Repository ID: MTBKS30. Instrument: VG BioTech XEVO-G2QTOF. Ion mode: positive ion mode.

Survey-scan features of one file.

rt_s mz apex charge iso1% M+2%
141 601.211 4.6e2 1 47 -
141 128.950 2.6e2 - - -
141 346.131 1.5e2 - - -
142 306.176 3.7e2 - - -
142 190.107 2.8e2 - - -
142 195.066 2.0e2 - - -
142 171.995 2.0e2 - - -
142 110.020 2.2e2 - - -
142 169.975 1.9e2 - - -
142 633.237 1.8e2 - - -
142 389.157 5.8e2 2 45 -
142 355.145 5.7e2 - - -
142 603.239 2.5e2 - - -
142 514.185 1.6e2 - - -
142 346.139 1.4e2 - - -
142 660.184 1.4e2 - - -
142 172.096 1.4e2 - - -
142 111.022 1.3e2 - - -
142 112.017 1.3e2 - - -
143 706.175 3.7e2 - - -
143 301.106 2.3e2 - - -
143 208.136 2.1e2 - - -
143 316.164 1.7e2 - - -
143 196.099 1.6e2 - - -
143 454.123 1.2e2 - - -
143 169.048 5.8e2 - - -
143 278.603 2.8e2 - - -
143 292.211 2.6e2 - - -
143 169.980 1.7e2 - - -
143 113.058 5.1e2 - - -
143 427.151 3.2e2 - - -
143 369.998 3.0e2 - - -
143 346.031 2.2e2 - - -
143 130.047 2.2e2 - - -
143 202.947 2.1e2 - - -
143 199.059 2.0e2 - - -
144 158.076 2.9e2 - - -
145 137.023 5.9e2 - - -
145 324.232 4.2e2 - - -
145 292.202 2.8e2 - - -
